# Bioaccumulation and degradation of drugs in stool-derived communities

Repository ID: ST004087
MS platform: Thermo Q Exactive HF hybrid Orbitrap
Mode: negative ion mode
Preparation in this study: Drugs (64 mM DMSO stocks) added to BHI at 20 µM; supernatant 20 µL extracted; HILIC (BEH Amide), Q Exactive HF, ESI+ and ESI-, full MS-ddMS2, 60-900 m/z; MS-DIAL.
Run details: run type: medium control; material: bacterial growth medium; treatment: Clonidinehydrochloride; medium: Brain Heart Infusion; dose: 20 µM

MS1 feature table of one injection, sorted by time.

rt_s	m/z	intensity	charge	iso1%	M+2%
91	86.993	1.4e5	-	-	-
91	137.035	1.2e5	-	-	-
92	196.072	5.4e5	1	13	-
92	214.108	3.3e5	-	-	-
92	200.056	3.2e5	-	-	-
92	232.939	1.8e5	-	-	-
92	296.042	1.2e5	-	-	-
92	92.006	1.2e5	-	-	-
92	362.092	1.2e5	-	-	-
92	215.103	6.9e5	-	-	-
92	291.200	2.1e5	-	-	-
92	224.104	1.7e5	-	-	-
92	305.216	1.5e5	-	-	-
92	270.066	4.1e5	-	-	-
92	376.181	2.6e5	-	-	-
92	342.027	1.8e5	-	-	-
92	430.220	1.7e5	-	-	-
92	155.046	1.4e5	-	-	-
93	189.034	9.7e5	-	-	-
93	277.184	2.5e5	-	-	-
93	500.225	1.8e5	-	-	-
93	264.088	1.6e5	-	-	-
93	117.018	1.3e6	-	-	-
93	424.176	8.3e5	1	13	-
93	184.043	2.6e5	-	-	-
93	86.994	1.4e5	-	-	-
93	431.161	1.3e5	-	-	-
94	120.037	1.2e6	-	-	-
94	172.061	1.1e6	1	8	-
94	470.160	2.3e5	-	-	-
94	357.080	1.6e5	-	-	-
94	269.006	1.2e5	-	-	-
94	112.964	2.4e5	-	-	-
94	415.192	1.2e5	-	-	-
95	302.092	4.9e5	-	-	-
95	155.011	1.5e5	-	-	-
95	128.071	3.8e5	-	-	-
95	261.059	1.5e5	-	-	-
95	96.969	1.4e5	-	-	-
95	348.076	1.4e5	-	-	-
95	381.116	1.3e5	-	-	-
95	68.995	1.4e6	-	-	-
95	247.063	1.1e6	-	-	-
95	218.960	8.0e5	-	-	-
95	101.024	7.8e5	-	-	-
95	239.077	7.5e5	-	-	-
95	82.953	6.6e5	-	-	-
95	236.056	5.7e5	-	-	-
95	362.149	4.6e5	-	-	-
95	135.970	3.9e5	-	-	-
95	321.109	3.8e5	-	-	-
95	414.188	3.2e5	-	-	-
95	127.000	3.1e5	-	-	-
95	389.168	3.0e5	-	-	-
95	252.948	2.9e5	-	-	-
95	261.079	2.7e5	-	-	-
95	181.017	2.6e5	-	-	-
95	246.067	2.6e5	-	-	-
95	253.093	2.4e5	-	-	-
95	364.146	2.2e5	-	-	-
95	460.230	2.2e5	-	-	-
95	174.023	2.1e5	-	-	-
95	292.997	2.0e5	-	-	-
95	189.040	1.9e5	-	-	-
95	271.021	1.8e5	-	-	-
95	331.022	1.7e5	-	-	-
95	80.964	1.7e5	-	-	-
95	314.136	1.7e5	-	-	-
95	130.992	1.7e5	-	-	-
95	257.114	1.6e5	-	-	-
95	522.177	1.6e5	-	-	-
95	270.110	1.4e5	-	-	-
95	437.124	1.4e5	-	-	-
95	241.142	1.3e5	-	-	-
96	128.035	1.4e6	1	7	-
96	160.061	1.2e6	1	8	-
96	177.022	8.3e5	-	-	-
96	129.019	7.6e5	-	-	-
96	188.056	7.4e5	-	-	-
96	233.028	5.2e5	-	-	-
96	241.055	5.0e5	-	-	-
96	191.001	3.9e5	-	-	-
96	440.165	3.7e5	-	-	-
96	175.061	2.9e5	-	-	-
96	478.186	2.6e5	-	-	-
96	147.026	2.6e5	-	-	-
96	187.022	2.5e5	-	-	-
96	263.104	2.2e5	-	-	-
96	278.099	2.2e5	-	-	-
96	159.007	2.1e5	-	-	-
96	73.029	2.1e5	-	-	-
96	457.231	1.8e5	-	-	-
96	301.012	1.6e5	-	-	-
96	175.002	1.5e5	-	-	-
96	145.031	1.4e5	-	-	-
96	353.024	1.4e5	-	-	-
96	204.993	1.4e5	-	-	-
96	223.009	1.3e5	-	-	-
96	379.118	1.3e5	-	-	-
96	393.134	8.4e5	1	21	-
96	383.144	3.0e5	-	-	-
96	446.215	2.6e5	-	-	-
96	305.118	2.5e5	-	-	-
96	403.173	1.5e5	-	-	-
96	217.013	1.3e5	-	-	-
96	183.077	1.3e5	-	-	-
96	621.326	1.3e5	-	-	-
96	351.009	1.3e5	-	-	-
97	410.134	1.9e5	-	-	-
97	138.019	1.7e5	-	-	-
97	243.044	2.5e5	-	-	-
97	614.287	2.4e5	-	-	-
97	294.119	1.6e5	-	-	-
97	461.087	1.6e5	-	-	-
97	173.045	1.3e5	-	-	-
97	313.032	1.3e5	-	-	-
97	60.280	6.8e5	-	-	-
97	60.279	6.7e5	-	-	-
97	325.081	6.6e5	-	-	-
97	254.089	6.5e5	-	-	-
97	285.055	5.3e5	1	29	-
97	180.052	4.7e5	-	-	-
97	372.160	4.3e5	-	-	-
97	222.063	3.6e5	-	-	-
97	279.093	3.5e5	-	-	-
97	309.107	2.4e5	-	-	-
97	313.131	2.4e5	-	-	-
97	359.136	2.2e5	-	-	-
97	100.003	2.1e5	-	-	-
97	347.146	2.0e5	-	-	-
97	327.078	1.7e5	-	-	-
97	419.150	1.3e5	-	-	-
97	114.055	1.2e5	-	-	-
98	197.129	1.3e6	1	12	-
98	277.096	1.1e6	-	-	-
98	469.231	7.0e5	1	28	-
98	242.117	5.4e5	-	-	-
98	341.044	4.8e5	-	-	-
98	387.050	4.6e5	-	-	-
98	197.042	4.1e5	-	-	-
98	268.105	3.6e5	-	-	-
98	107.035	3.0e5	-	-	-
98	133.079	2.9e5	-	-	-
98	527.182	2.7e5	-	-	-
98	779.293	1.8e5	-	-	-
98	120.811	1.7e5	-	-	-
98	402.188	1.7e5	-	-	-
98	616.299	1.5e5	-	-	-
98	172.020	1.5e5	-	-	-
98	208.028	1.4e5	-	-	-
98	120.814	1.3e5	-	-	-
98	450.188	1.3e5	-	-	-
98	458.178	1.3e5	-	-	-
98	139.006	1.3e5	-	-	-
98	376.174	5.9e5	-	-	-
98	487.188	3.7e5	1	42	-
98	170.023	3.5e5	-	-	-
98	505.229	3.5e5	-	-	-
98	167.056	3.2e5	-	-	-
98	358.162	2.3e5	-	-	-
98	133.611	1.8e5	-	-	-
98	224.005	1.7e5	-	-	-
98	247.056	1.4e5	-	-	-
99	374.172	2.8e5	-	-	-
99	111.019	1.1e6	-	-	-
99	141.018	2.0e5	-	-	-
99	395.077	1.6e5	-	-	-
99	140.035	3.9e5	-	-	-
99	471.174	2.1e5	-	-	-
99	317.088	1.7e5	-	-	-
99	200.092	1.7e5	-	-	-
99	137.024	1.6e5	-	-	-
99	159.046	1.5e5	-	-	-
100	404.131	3.2e5	-	-	-
100	237.007	2.6e5	-	-	-
100	285.019	1.8e5	-	-	-
100	288.109	1.7e5	-	-	-
100	121.297	1.4e5	-	-	-
100	244.082	5.4e5	-	-	-
100	379.082	4.4e5	-	-	-
100	220.098	4.2e5	-	-	-
100	135.011	3.5e5	-	-	-
100	329.021	3.4e5	-	-	-
100	273.109	2.7e5	-	-	-
100	299.034	2.4e5	-	-	-
100	389.062	2.4e5	-	-	-
100	534.294	2.4e5	-	-	-
100	413.183	2.1e5	-	-	-
100	570.242	2.1e5	-	-	-
100	421.093	2.1e5	-	-	-
100	529.125	1.8e5	-	-	-
100	542.226	1.6e5	-	-	-
100	328.027	1.5e5	-	-	-
100	339.096	1.4e5	-	-	-
100	496.158	1.3e5	-	-	-
100	232.028	1.2e5	-	-	-
101	342.987	1.3e6	-	-	-
101	495.118	1.2e6	1	23	-
101	244.059	5.2e5	-	-	-
101	208.061	4.4e5	-	-	-
101	388.993	4.0e5	-	-	-
101	518.226	3.2e5	-	-	-
101	494.122	2.8e5	-	-	-
101	361.089	2.1e5	-	-	-
101	165.019	2.1e5	-	-	-
101	360.998	1.7e5	-	-	-
101	188.933	1.3e5	-	-	-
101	484.988	1.2e5	-	-	-
101	347.073	1.1e6	1	15	-
101	333.094	8.6e5	1	15	-
101	385.089	4.6e5	-	-	-
101	452.131	4.6e5	1	28	-
101	311.050	3.7e5	-	-	-
101	152.035	3.5e5	-	-	-
101	459.174	2.9e5	-	-	-
101	373.089	1.6e5	-	-	-
101	203.997	1.4e5	-	-	-
101	467.090	1.4e5	-	-	-
101	69.760	1.2e5	-	-	-
102	327.024	1.2e6	-	-	-
102	60.766	7.8e5	-	-	-
102	61.987	7.7e5	-	-	-
102	110.024	7.4e5	-	-	-
102	200.056	7.3e5	-	-	-
102	339.065	6.3e5	-	-	-
102	60.765	6.2e5	-	-	-
102	72.268	5.4e5	-	-	-
102	72.266	4.4e5	-	-	-
102	405.115	3.4e5	-	-	-
102	504.185	2.6e5	-	-	-
102	371.071	2.4e5	-	-	-
102	489.184	2.3e5	-	-	-
102	234.956	2.1e5	-	-	-
102	344.074	1.9e5	-	-	-
102	153.030	1.9e5	-	-	-
102	487.133	1.8e5	-	-	-
102	617.230	1.8e5	-	-	-
102	391.136	1.7e5	-	-	-
102	432.126	1.6e5	-	-	-
102	66.143	1.4e5	-	-	-
102	421.109	1.3e5	-	-	-
102	383.990	1.3e5	-	-	-
102	89.263	1.3e5	-	-	-
102	130.992	1.2e5	-	-	-
102	379.101	1.0e6	1	15	-
102	448.158	8.9e5	1	19	-
102	136.028	5.9e5	-	-	-
102	262.039	4.3e5	-	-	-
102	92.024	4.3e5	-	-	-
102	381.061	4.0e5	-	-	-
102	141.019	3.4e5	-	-	-
102	472.104	2.1e5	-	-	-
102	507.141	2.1e5	-	-	-
102	421.068	1.9e5	-	-	-
102	296.125	1.7e5	-	-	-
102	205.091	1.6e5	-	-	-
102	173.926	1.5e5	-	-	-
102	182.045	1.3e5	-	-	-
102	89.265	1.3e5	-	-	-
102	518.145	6.1e5	-	-	-
102	118.040	5.1e5	-	-	-
102	451.067	5.0e5	-	-	-
102	103.003	3.3e5	-	-	-
102	113.007	2.2e5	-	-	-
102	572.258	1.7e5	-	-	-
102	445.104	1.6e5	-	-	-
102	517.215	1.4e5	-	-	-
102	291.083	1.3e5	-	-	-
102	206.749	1.3e5	-	-	-
103	435.119	7.8e5	1	18	-
103	322.105	7.0e5	-	-	-
103	260.114	5.1e5	-	-	-
103	503.200	3.6e5	-	-	-
103	347.111	3.6e5	-	-	-
103	358.199	3.1e5	-	-	-
103	386.132	2.6e5	-	-	-
103	349.127	2.2e5	-	-	-
103	493.125	2.1e5	-	-	-
103	437.241	1.8e5	-	-	-
103	249.019	1.4e5	-	-	-
103	567.196	5.4e5	1	34	-
103	312.078	5.3e5	-	-	-
103	335.112	3.6e5	-	-	-
103	245.114	3.4e5	-	-	-
103	488.179	3.2e5	-	-	-
103	273.146	2.5e5	-	-	-
103	201.034	1.9e5	-	-	-
103	235.082	1.8e5	-	-	-
103	299.016	1.7e5	-	-	-
103	413.025	1.4e5	-	-	-
103	324.157	1.3e5	-	-	-
104	198.088	1.4e6	1	11	-
104	188.002	1.1e6	-	-	-
104	191.049	8.7e5	-	-	-
104	61.987	8.1e5	-	-	-
104	148.043	7.7e5	-	-	-
104	329.135	7.5e5	-	-	-
104	263.071	6.2e5	-	-	-
104	476.179	6.0e5	1	42	-
104	169.098	6.0e5	-	-	-
104	317.978	3.4e5	-	-	-
104	112.963	3.2e5	-	-	-
104	471.185	3.1e5	-	-	-
104	200.070	2.9e5	-	-	-
104	204.981	2.6e5	-	-	-
104	413.168	2.5e5	-	-	-
104	292.083	2.0e5	-	-	-
104	299.125	2.0e5	-	-	-
104	281.026	1.7e5	-	-	-
104	78.275	1.4e5	-	-	-
104	363.029	1.4e5	-	-	-
104	254.045	1.3e5	-	-	-
104	281.088	1.2e6	1	13	-
104	155.082	7.9e5	-	-	-
104	201.088	6.2e5	-	-	-
104	354.106	5.4e5	-	-	-
104	399.152	4.8e5	-	-	-
104	167.082	4.7e5	-	-	-
104	136.991	4.6e5	-	-	-
104	383.132	4.4e5	-	-	-
104	139.051	4.2e5	-	-	-
104	411.153	3.8e5	-	-	-
104	350.051	3.7e5	-	-	-
104	408.117	3.3e5	-	-	-
104	305.043	2.6e5	-	-	-
104	433.135	2.5e5	-	-	-
104	475.159	2.2e5	-	-	-
104	490.195	1.9e5	-	-	-
104	465.072	1.7e5	-	-	-
104	269.115	1.5e5	-	-	-
104	212.069	1.3e5	-	-	-
105	512.157	7.3e5	1	26	-
105	298.997	6.5e5	-	-	-
105	267.060	3.4e5	-	-	-
105	370.100	2.3e5	-	-	-
105	310.997	1.9e5	-	-	-
105	453.072	1.9e5	-	-	-
105	116.544	1.4e5	-	-	-
105	313.013	1.4e5	-	-	-
105	428.204	1.3e5	-	-	-
105	220.065	1.2e5	-	-	-
105	271.059	1.2e5	-	-	-
105	78.023	9.5e5	-	-	-
105	78.025	9.2e5	-	-	-
105	458.146	6.1e5	-	-	-
105	526.227	4.5e5	-	-	-
105	474.094	4.2e5	-	-	-
105	364.067	3.6e5	-	-	-
105	421.135	3.1e5	-	-	-
105	127.050	2.7e5	-	-	-
105	146.045	2.3e5	-	-	-
105	349.076	2.3e5	-	-	-
105	263.104	2.1e5	-	-	-
105	132.030	1.9e5	-	-	-
105	116.542	1.9e5	-	-	-
105	174.023	1.8e5	-	-	-
105	352.048	1.7e5	-	-	-
105	192.033	1.5e5	-	-	-
105	328.152	1.5e5	-	-	-
105	78.274	1.4e5	-	-	-
105	330.139	1.3e5	-	-	-
105	541.173	1.2e6	1	29	-
105	291.099	1.0e6	-	-	-
105	321.109	7.3e5	1	20	-
105	411.225	5.2e5	1	22	-
105	412.020	3.8e5	-	-	-
105	540.176	3.8e5	-	-	-
105	373.123	2.3e5	-	-	-
105	558.196	2.2e5	-	-	-
105	247.039	1.7e5	-	-	-
105	356.183	1.7e5	-	-	-
105	297.055	1.6e5	-	-	-
105	226.995	1.3e5	-	-	-
105	385.173	1.3e5	-	-	-
105	404.088	1.3e5	-	-	-
106	366.014	7.0e5	1	17	-
106	358.145	4.5e5	1	15	-
106	252.088	2.1e5	-	-	-
106	368.183	1.9e5	-	-	-
106	175.024	1.5e5	-	-	-
106	190.072	1.5e5	-	-	-
106	425.143	1.4e5	-	-	-
106	398.103	1.4e5	-	-	-
106	279.060	1.4e5	-	-	-
106	302.562	1.3e5	-	-	-
106	75.008	9.7e5	-	-	-
106	61.987	8.1e5	-	-	-
106	87.008	5.7e5	-	-	-
106	362.092	3.7e5	-	-	-
106	211.028	2.9e5	-	-	-
106	202.017	2.5e5	-	-	-
106	187.018	2.0e5	-	-	-
106	595.285	1.5e5	-	-	-
106	190.018	1.4e5	-	-	-
107	328.188	8.8e5	1	21	-
107	428.143	3.2e5	-	-	-
107	158.045	1.9e5	-	-	-
107	290.115	6.8e5	1	12	-
107	348.178	3.7e5	-	-	-
107	336.121	2.3e5	-	-	-
